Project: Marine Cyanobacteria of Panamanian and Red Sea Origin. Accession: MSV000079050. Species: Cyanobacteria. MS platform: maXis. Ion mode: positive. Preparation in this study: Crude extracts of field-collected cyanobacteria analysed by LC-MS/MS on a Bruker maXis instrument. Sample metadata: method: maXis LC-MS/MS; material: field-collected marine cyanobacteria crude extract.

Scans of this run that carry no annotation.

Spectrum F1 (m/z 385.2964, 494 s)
140.1071 999
141.1066 116
240.1391 78
354.2367 75
299.1898 72
355.2143 72
196.0545 70
383.2640 70
283.1501 63
255.1206 62
121.0624 51
145.1105 47

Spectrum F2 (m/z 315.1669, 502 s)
315.1629 999
97.9643 130
110.9768 105
203.0520 101
119.0155 92
207.0692 90
216.0670 85
133.1025 84
167.0364 84
259.1018 74
159.0386 67
306.2022 67
288.1401 66
197.0539 57

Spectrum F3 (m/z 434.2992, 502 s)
315.1621 999
316.1699 348
333.1729 337
277.2197 329
434.2961 245
372.1477 144
121.1098 106
135.1148 95
278.2184 93
171.1161 91
432.2600 91
373.1469 85
143.0809 84
334.1761 82

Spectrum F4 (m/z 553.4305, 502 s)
277.2162 999
135.1159 357
163.1483 347
121.0997 246
105.0693 215
195.1404 202
278.2199 193
140.1086 190
107.0865 184
175.1488 156
181.1220 152
95.0827 146
149.1353 135
399.3174 124

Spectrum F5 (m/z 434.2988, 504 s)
315.1633 999
333.1731 272
316.1665 219
434.2957 125
121.1010 57
140.1085 53
265.1064 51
105.0707 50
293.1292 49
235.1740 48
244.1326 45
278.2192 44
372.6963 43
334.1776 42

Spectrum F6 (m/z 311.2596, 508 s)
311.2566 999
309.2424 145
308.7471 102
309.1682 59
309.1335 52
207.1798 49
305.1836 49
245.1175 47
120.0080 46
233.0668 45
134.9960 45
271.1879 45
121.1196 44
293.2452 35

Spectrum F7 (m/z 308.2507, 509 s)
308.2475 999
182.1246 214
131.0021 147
164.1173 128
271.1982 84
306.2769 82
115.0407 70
291.3154 68
134.9936 64
107.0859 63
182.7867 63
244.1220 63
289.2739 63
270.1986 62

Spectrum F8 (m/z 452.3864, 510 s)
308.2466 999
308.7534 268
182.1213 197
309.2469 167
309.7505 135
346.2297 128
345.2211 102
413.2658 100
327.2195 87
449.2364 77
201.1381 75
289.2011 75
173.1179 68
331.2083 63

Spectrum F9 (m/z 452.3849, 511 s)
308.2482 999
308.7482 485
309.2462 165
327.2183 164
310.2348 112
173.1181 92
182.1223 89
210.1376 80
435.2197 66
328.2201 63
283.1820 57
317.2461 57
328.2453 55
345.2262 54

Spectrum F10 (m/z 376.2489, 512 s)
376.2461 999
309.1696 151
291.1635 119
374.2747 113
328.2151 108
357.2523 87
166.9864 80
310.1743 80
374.3112 79
374.2303 78
105.0697 67
327.1874 64
290.2032 53

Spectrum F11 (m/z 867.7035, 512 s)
579.4291 999
309.1772 370
580.4306 357
291.1592 290
310.1731 207
327.1877 177
346.2356 133
581.4404 125
363.2427 102
582.4258 85
418.6697 83
271.2093 78
292.1645 67
573.2537 60

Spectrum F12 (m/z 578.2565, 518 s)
289.2734 999
578.2503 856
290.2771 229
375.2180 107
140.1060 101
308.2484 89
291.1621 85
309.1805 84
576.2853 81
576.3502 72
255.2365 68
184.0824 65
437.3449 65
327.2215 64

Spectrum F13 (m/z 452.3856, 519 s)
308.2471 999
308.7478 549
182.1248 117
173.1180 106
309.2501 99
345.2318 81
191.1286 71
210.1364 70
131.0008 60
310.7540 42
164.1171 41
149.0171 34
310.2491 31
327.2225 30

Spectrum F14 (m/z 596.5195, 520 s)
311.2559 999
308.2471 458
308.7491 167
452.3799 149
312.2596 135
452.8821 83
309.2501 32

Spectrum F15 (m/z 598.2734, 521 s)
311.2553 999
308.2472 344
308.7464 158
312.2596 148
598.2665 93
553.2784 78
396.1911 39
452.8841 37
504.2428 32

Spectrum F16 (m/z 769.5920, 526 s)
396.2886 999
397.2919 255
341.1801 135
766.5005 129
392.2798 90
342.1797 77
147.1175 71
323.1479 66
767.4740 64
374.2993 63
406.1703 62
765.5015 61
404.1945 60
455.2301 50

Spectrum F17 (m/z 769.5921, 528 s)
396.2867 999
397.2886 265
398.2855 109
441.1976 46
374.3047 44
373.2611 43
383.2098 41
766.5016 41
451.2233 32
341.1724 31
399.2099 30

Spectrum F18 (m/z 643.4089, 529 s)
341.1794 999
342.1838 140
359.1899 88
343.1810 49
319.2247 34
325.2013 31
643.4168 30

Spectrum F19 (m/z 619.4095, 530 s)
341.1793 999
342.1864 180
325.2052 136
359.1895 112
335.1837 76
360.1927 76
317.1747 75
343.1758 70
501.2614 56
185.0550 55
229.1182 55
617.3574 54
177.1215 47
295.1902 45

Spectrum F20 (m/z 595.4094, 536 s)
317.1786 999
335.1881 648
318.1805 166
336.1924 129
593.3356 105
316.2318 87
319.1903 81
205.1178 60
301.2012 59
396.1994 57
503.2040 56
173.0936 55
273.1945 54
140.1044 49

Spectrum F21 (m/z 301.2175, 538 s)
119.0826 999
197.1334 930
147.1164 900
285.2171 900
95.0824 831
222.1605 791
91.0571 742
220.1386 742
149.1289 732
279.2308 673
187.1512 653
247.1651 653
219.1371 623
120.0909 574

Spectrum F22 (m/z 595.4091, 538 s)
317.1780 999
335.1903 681
318.1812 157
336.1979 142
316.2375 129
297.2103 90
337.1942 79
140.1064 75
177.1148 71
592.5333 66
392.2428 60
265.2196 58
436.3175 58
595.4066 57

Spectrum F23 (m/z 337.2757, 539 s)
183.0086 999
225.0374 737
187.0030 708
335.1585 664
335.2476 649
317.1792 598
170.9952 511
129.0681 460
157.0116 423
145.0027 401
193.0585 379
131.0011 372
335.2958 357
206.9924 321

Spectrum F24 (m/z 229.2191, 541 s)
229.2166 999
103.0750 149
159.1355 92
167.1473 67
173.1599 59
191.1769 59
192.1806 52
157.0790 50
168.0702 50
133.1076 48
109.1009 47
107.0816 45
146.1241 43
209.1817 39

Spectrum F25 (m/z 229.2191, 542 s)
103.0764 999
191.1778 681
109.0998 613
153.1262 576
173.1494 539
95.0846 527
183.0898 398
89.0637 355
101.0606 355
115.0748 355
125.0989 331
209.1841 313
139.1147 282
117.0875 233

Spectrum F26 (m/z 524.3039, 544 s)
524.2983 999
522.3111 132
521.3221 130
335.1949 95
311.1426 83
121.1040 78
406.2621 77
109.0644 70
317.1855 62
412.1671 62
405.2530 60
223.1764 50

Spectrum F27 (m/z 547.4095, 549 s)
311.1885 999
293.1795 314
547.4041 169
312.1918 161
329.2007 128
294.1799 118
330.2035 101
545.3661 92
267.1266 72
140.1085 56
137.0767 52
313.1962 52
178.1302 49
164.0673 48

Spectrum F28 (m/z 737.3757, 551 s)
535.2932 999
537.2897 434
325.2698 257
536.2944 213
435.2844 172
735.4702 172
538.2829 163
396.1953 158
735.4039 111
385.2786 107
326.2754 105
651.8643 98
146.1179 86
261.1833 85

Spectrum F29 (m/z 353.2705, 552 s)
353.2655 999
311.1510 203
185.0090 144
329.1621 140
187.0040 130
351.1788 128
312.1487 120
310.1495 119
172.9942 103
189.0049 102
155.0045 100
213.0429 91
313.1469 72
274.1815 63

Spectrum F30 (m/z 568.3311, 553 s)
568.3239 999
566.2390 444
317.1713 174
509.3517 140
194.1237 121
311.1478 121
313.1404 100
469.3004 99
125.0222 91
565.3542 90
566.3545 90
331.2063 87
131.0027 80
241.1106 76

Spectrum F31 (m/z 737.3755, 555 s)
737.3658 999
535.2911 720
537.2883 243
536.2932 204
396.1911 80
538.2919 59
325.2798 43
517.2770 37
461.2536 32
397.1939 29
364.1698 29
378.3308 23
534.4857 23
663.3381 23

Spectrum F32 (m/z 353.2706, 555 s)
353.2655 999
351.2301 715
311.1474 199
313.1480 88
338.3379 86
213.0179 76
214.1011 76
329.1638 70
312.1566 69
173.0084 66
280.2594 65
138.9809 55
153.0213 46
156.9846 45

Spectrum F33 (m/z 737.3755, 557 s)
737.3679 999
535.2907 800
537.2865 387
536.2951 326
538.2915 105
396.1908 62
461.2513 46
517.2807 30
398.1892 25

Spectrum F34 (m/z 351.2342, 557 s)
351.2299 999
185.0117 90
311.1489 61
189.0066 59
349.2162 54
157.0144 52
327.1561 46
95.0857 41
190.9989 40
330.1639 39
309.1451 39
263.2350 37
333.2796 36
281.2710 35

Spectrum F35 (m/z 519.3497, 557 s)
164.0701 999
271.1537 547
502.3150 461
383.2802 322
121.0674 287
165.0764 249
517.3756 214
503.3027 210
384.2788 187
390.1797 185
272.1565 179
391.1868 157
517.3066 135
517.2576 123

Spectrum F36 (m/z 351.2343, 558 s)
351.2298 999
349.2176 61
189.0039 48
349.2659 37
327.1634 37
333.2754 28
187.0026 25
143.0042 22
311.1483 21
130.9986 21
349.1748 19
184.9872 19
309.1344 18
140.1088 17

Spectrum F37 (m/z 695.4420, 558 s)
367.1941 999
368.1976 298
311.1942 161
311.7135 94
255.2314 93
385.1942 88
237.2227 81
691.4104 77
529.3178 71
695.4467 70
369.2088 64
378.3325 63
692.3959 62
398.2372 60

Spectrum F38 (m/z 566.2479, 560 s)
566.2412 999
367.1935 198
309.1509 100
327.1585 81
389.2519 77
149.1031 71
133.0895 70
181.1049 67
440.7581 67
131.0827 66
162.0918 66
184.1041 58
355.2887 58
564.3344 57

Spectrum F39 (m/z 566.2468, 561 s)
566.2407 999
311.1951 134
140.1044 94
563.3714 87
368.1990 86
220.1860 85
332.0942 82
563.5164 82
365.1649 81
367.1924 75
529.2070 72
564.2204 66
195.0996 64
564.3806 61

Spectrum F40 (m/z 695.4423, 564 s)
367.1953 999
368.1965 315
695.4329 125
357.1961 71
373.2239 65
385.2188 63
693.4110 62
369.2230 55
397.1900 55
619.3765 51
693.5592 51
279.7686 49
377.1750 47
349.2014 45

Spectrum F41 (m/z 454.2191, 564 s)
452.2148 999
200.9718 715
454.2138 692
198.9733 558
199.9779 202
120.0582 138
216.0013 105
217.9993 105
413.2621 104
354.2780 85
184.0984 83
121.0581 81
122.1020 77
167.0842 76

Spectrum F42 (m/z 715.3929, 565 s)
282.1616 999
715.3846 999
140.1072 769
246.1844 616
356.1989 539
324.1731 408
149.0962 330
284.1591 255
357.2016 192
326.1711 170
358.1954 159
107.0848 143
283.1650 136
218.1916 119

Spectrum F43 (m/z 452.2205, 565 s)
452.2161 999
198.9750 846
120.0574 422
200.9736 371
217.9984 305
215.9996 235
199.9794 180
195.0995 105
354.2696 102
343.1911 90
243.9790 89
241.9980 78
107.0890 77
109.1053 75

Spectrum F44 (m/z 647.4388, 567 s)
343.1947 999
361.2033 332
344.1984 184
356.2002 73
145.0936 72
374.2090 68
362.2086 66
647.4301 65
137.1024 54
172.1337 47
345.1968 46
314.1353 42
645.4097 42
340.1998 41

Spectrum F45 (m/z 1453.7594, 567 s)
737.3671 999
738.3755 571
739.3654 568
740.3694 193
741.3636 95
739.5283 78
1451.7563 57
737.6219 47

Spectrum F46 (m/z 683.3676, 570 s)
681.4138 999
683.3583 466
140.1069 443
481.2804 283
149.0972 236
526.2495 210
282.1636 206
680.4135 165
300.1722 158
301.1760 155
544.2574 153
324.1733 150
679.4153 117
499.2974 115

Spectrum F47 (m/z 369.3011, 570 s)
369.2975 999
367.1651 207
144.0801 171
161.1045 60
367.2065 52
351.1517 49
367.2592 48

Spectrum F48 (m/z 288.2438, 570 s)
269.2270 999
157.1009 867
131.0833 697
288.2434 675
171.1158 461
213.1671 456
143.0839 423
243.2115 362
105.0701 351
185.1334 340
217.1214 335
259.2105 329
233.1090 313
161.0933 307

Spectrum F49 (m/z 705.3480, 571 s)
705.3426 999
503.2655 585
364.1669 307
504.2710 243
505.2602 207
366.1679 168
538.2548 99
396.1896 92
365.1678 89
566.2389 86
568.2410 55
349.2142 55
343.1899 50
567.2454 45

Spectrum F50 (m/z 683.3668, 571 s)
681.4136 999
140.1066 777
683.3625 531
680.4189 328
343.1895 274
324.1735 253
282.1601 232
342.1826 202
544.2627 198
158.1202 184
246.1869 182
545.2656 171
546.2535 171
300.1687 158

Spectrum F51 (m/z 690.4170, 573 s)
690.4077 999
396.1898 484
688.3904 172
398.1904 160
140.1063 143
397.1928 139
303.1580 115
378.1742 97
232.1507 85
686.3829 84
182.0015 73
308.1800 71
369.6544 71
348.1620 70

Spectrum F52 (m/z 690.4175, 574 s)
690.4104 999
396.1914 707
398.1869 206
688.3935 180
378.1779 143
397.1927 138
339.1627 132
399.1949 121
158.1171 114
687.3825 114
365.2665 101
671.4361 98
337.1712 89
294.1739 88

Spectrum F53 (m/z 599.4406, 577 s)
337.2058 999
319.1941 446
338.2064 272
145.1029 113
597.3560 106
596.3356 92
320.2039 89
597.3903 85
339.2017 82
597.2667 82
460.7918 80
375.2924 77
402.4431 72
438.2349 72

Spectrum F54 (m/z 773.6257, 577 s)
398.3017 999
399.3082 209
771.3923 119
395.3030 86
291.1557 83
327.1940 80
421.3069 80
437.3361 76
109.1018 73
443.1196 71
687.1736 71
600.3721 68
771.4734 66
383.2651 65

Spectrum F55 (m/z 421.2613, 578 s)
421.2556 999
153.0541 164
171.0640 128
171.1407 67
337.2021 66
419.3617 58
419.3169 57
149.0274 55
144.0772 53
168.0963 51
309.1282 49
121.0996 40
419.2694 34
320.1955 33

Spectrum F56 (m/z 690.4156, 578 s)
688.3926 999
396.1929 660
398.1883 439
315.1903 214
165.0773 142
397.1931 137
374.2118 120
317.2021 107
353.1554 104
287.2559 95
355.2252 91
397.1539 91
203.1071 87
687.3815 87

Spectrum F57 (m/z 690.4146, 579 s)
396.1897 999
690.4080 950
688.3940 364
397.1951 272
398.1866 264
399.1956 82
315.1954 81
356.1948 62
236.1242 59
140.1074 57
190.1462 54
378.1725 53
489.3281 51
380.1971 50

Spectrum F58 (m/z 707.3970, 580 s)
707.3896 999
290.1006 225
396.1903 224
334.1245 192
440.2732 124
236.1246 114
571.3000 107
397.1975 100
356.2064 99
247.1387 93
705.3578 91
185.0980 89
398.2843 89
567.8463 85

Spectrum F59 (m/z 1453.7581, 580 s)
737.3646 999
739.3639 810
738.3676 523
740.3671 377
741.3613 155
742.3619 106

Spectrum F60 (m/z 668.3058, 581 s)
668.3001 999
666.4114 191
290.1012 159
231.0852 152
173.0454 135
217.0692 129
356.1958 125
140.1056 110
274.1057 99
397.1879 89
158.1254 88
353.1519 87
398.1955 85
664.3780 85

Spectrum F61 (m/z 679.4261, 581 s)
679.4185 999
420.2429 150
396.1897 120
140.1064 102
547.3153 94
349.2124 89
677.4441 89
487.3079 81
511.2260 76
376.2445 73
149.0948 69
131.0927 64
353.2579 61
324.1688 60

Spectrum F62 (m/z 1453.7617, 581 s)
737.3647 999
739.3630 768
738.3622 542
740.3628 366
741.3663 280
495.3474 70
739.2822 70
742.3569 62

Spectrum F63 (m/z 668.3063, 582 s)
668.2975 999
173.0445 165
115.0401 121
290.1003 100
666.3903 86
372.1498 72
231.0880 67
261.0925 67
140.1056 65
549.2615 55
187.0588 52
577.2449 51
172.0378 47
356.1990 44

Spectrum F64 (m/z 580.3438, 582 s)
580.3386 999
396.1945 305
398.1892 111
397.1899 82
335.2185 72
562.3340 63
156.0714 60
399.1821 58
225.1738 56
577.3743 56
277.0810 55
195.0995 51
578.4118 49
109.1025 47

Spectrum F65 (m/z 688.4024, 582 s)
688.3951 999
396.1916 592
398.1910 255
571.3027 146
315.1993 144
397.1935 113
686.3713 113
686.4323 107
399.1968 81
322.1574 78
376.2003 61
313.1838 59
166.8840 57
398.0113 57

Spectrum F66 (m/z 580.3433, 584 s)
580.3390 999
396.1943 359
398.1852 135
506.3009 94
397.1948 85
577.4376 70
380.1772 62
463.4134 55
316.7214 53
162.0864 46
250.1421 46
339.1665 46
399.1765 44
578.4150 42

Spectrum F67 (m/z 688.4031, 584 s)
688.3956 999
396.1916 516
397.1957 149
398.1917 149
315.1949 143
164.0687 128
399.1898 100
378.1823 69
686.3780 67
322.1572 56
571.2944 56
316.1942 56
572.3157 56
283.1524 55

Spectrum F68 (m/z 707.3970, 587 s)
707.3887 999
290.0995 261
248.0939 148
246.0713 137
688.3900 127
705.3790 105
441.2551 85
335.2150 83
292.1170 81
397.2007 76
438.2758 70
293.1238 67
537.2823 66
164.0725 64

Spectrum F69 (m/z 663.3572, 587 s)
663.3636 999
164.0709 469
396.1890 414
527.2764 308
173.0463 290
374.2115 290
290.0986 269
646.3233 260
217.0740 253
231.0888 253
661.4609 251
261.1025 214
356.2010 200
140.1058 184

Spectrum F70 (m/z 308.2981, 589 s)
308.2953 999
114.0915 125
306.2478 90
170.1551 86
238.2201 85
184.1716 74
163.1591 73
177.1692 69
209.1224 69
107.0983 68
221.0832 68
116.0738 60
226.2149 52
252.2369 52

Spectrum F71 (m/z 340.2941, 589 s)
340.2922 999
324.3316 777
136.1191 431
324.2907 411
315.3036 379
338.2061 307
338.2582 300

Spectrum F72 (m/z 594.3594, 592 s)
594.3532 999
396.1913 445
398.1907 139
392.2985 128
592.4274 110
591.3774 99
592.3561 90
330.2231 87
409.1981 86
434.7699 79
105.0703 78
95.0875 75
262.1400 73
592.2718 69

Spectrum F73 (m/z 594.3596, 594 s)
594.3516 999
396.1919 710
398.1903 177
397.1951 174
140.1067 140
374.2179 68
520.3141 62
592.3706 60
399.1948 60
158.1150 56
592.3389 54
149.0898 47
149.1335 45
591.3732 43

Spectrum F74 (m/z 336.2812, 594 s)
336.2795 999
317.3055 511
205.1405 280
131.0004 266
196.1378 211
178.1378 196
163.1486 176
187.1438 167
317.2421 156
334.1886 118

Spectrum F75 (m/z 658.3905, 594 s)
339.2861 999
340.2914 310
658.3826 190
341.2942 140
336.2798 100
336.7793 89
656.3533 88
494.4257 69
140.1076 63
178.1299 61
364.1686 49
345.2663 45
655.3942 44
342.2983 41

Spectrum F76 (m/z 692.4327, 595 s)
396.1886 999
692.4257 842
398.1887 539
397.1905 531
690.3998 372
399.1920 288
690.1926 229
688.3958 153
159.1169 129
377.1731 122
374.2074 119
376.2358 107
528.8351 104
375.2298 101

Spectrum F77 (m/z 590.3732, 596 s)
396.1898 999
590.3651 528
487.2404 326
342.1796 266
588.3429 266
140.1057 245
532.2512 231
374.2292 228
588.4512 228
399.3325 225
531.2324 199
152.1210 188
169.9911 176
358.1936 176

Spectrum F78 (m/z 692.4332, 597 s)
692.4261 999
396.1907 858
690.4110 227
398.1864 192
690.1917 169
689.4009 148
397.1910 147
374.2081 119
373.2633 112
689.5017 96
376.2790 94
380.2950 82
375.2238 78
398.1096 77

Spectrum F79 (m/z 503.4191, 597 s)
345.2644 999
345.7672 907
336.7795 596
501.3561 554
346.7690 550
336.2815 483
344.2727 437
337.2856 411
187.1288 407
337.7788 395
444.2998 386
249.1057 378
205.0380 374
306.1705 344

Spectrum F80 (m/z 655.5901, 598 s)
339.2872 999
340.2904 156
336.2779 117
652.4368 38
140.1049 36
337.2809 32
341.2893 32
336.7785 31

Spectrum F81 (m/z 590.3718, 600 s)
396.1891 999
533.2513 434
587.4139 250
491.3184 153
319.2703 151
588.4396 144
531.2374 137
468.2322 130
244.1355 126
493.3940 126
280.1581 119
218.1540 112
145.1022 110
487.2620 103

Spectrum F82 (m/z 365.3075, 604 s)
365.3041 999
363.2763 56
145.0957 48
168.1348 35
350.3474 28
362.3604 27
363.1640 27
211.1489 25
157.0218 24
123.0126 24
95.0837 21
109.1045 21
133.1021 21
117.0687 20

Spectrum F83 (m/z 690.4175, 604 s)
690.4103 999
396.1927 604
398.1877 287
397.1972 170
688.3938 141
380.2933 117
374.2060 84
356.2026 71
381.2930 67
380.1843 66
365.3085 66
195.0957 65
172.1331 64
382.1701 60

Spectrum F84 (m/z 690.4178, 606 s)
690.4116 999
396.1916 402
380.2928 190
398.1909 101
397.1942 90
374.2139 79
381.2999 77
317.2104 71
688.3914 63
158.1146 61
688.6150 54
399.1886 50
688.4460 48
687.4195 47

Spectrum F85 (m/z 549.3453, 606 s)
549.3406 999
413.3466 94
547.4575 90
377.1937 89
313.2104 88
547.3527 77
547.2350 70
489.3167 68
276.1516 66
311.3045 66
404.3450 65
292.1614 63
364.2752 60
121.1021 58

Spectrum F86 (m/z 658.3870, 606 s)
656.3706 999
658.3788 813
315.1935 661
140.1075 235
298.3066 185
316.1951 166
358.3102 156
364.1652 154
656.4856 140
518.2717 126
413.3457 118
331.2196 101
521.2932 88
655.4843 85

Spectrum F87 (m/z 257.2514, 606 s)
257.2485 999
131.1075 51
139.1102 50
219.2104 39
117.0918 37
181.1594 34
173.1532 33
95.0850 33
135.1174 32
201.1850 32
103.0757 31
187.1674 30
149.1328 26
188.1740 25

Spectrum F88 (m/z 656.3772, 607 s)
656.3708 999
315.1938 452
298.3090 144
140.1069 135
517.2684 91
358.3135 79
654.3619 78
339.2896 74
364.1665 73
338.3132 73
366.1648 62
653.3922 61
337.3155 59
518.2789 58

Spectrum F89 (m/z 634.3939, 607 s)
140.1069 999
634.3884 706
632.3782 235
141.1112 221
177.1276 208
291.1952 174
275.2018 170
313.2058 138
344.1797 129
536.3149 120
98.0591 116
161.0935 112
293.2129 109
295.1962 96

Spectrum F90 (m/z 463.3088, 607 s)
463.3021 999
461.3041 402
439.3215 63
146.9820 60
201.1416 60
365.2924 60
421.3105 59
282.1496 55
193.1252 52
443.4722 52
149.0660 51
175.1109 46
366.3006 42
208.2074 40

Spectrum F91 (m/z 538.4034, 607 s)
538.3973 999
517.2475 391
535.2651 290
355.0781 208
281.0414 196
371.1030 192
223.0661 189
536.2677 184
195.0175 151
536.3801 146
155.1115 144
279.2372 141
343.1853 139
485.3474 139
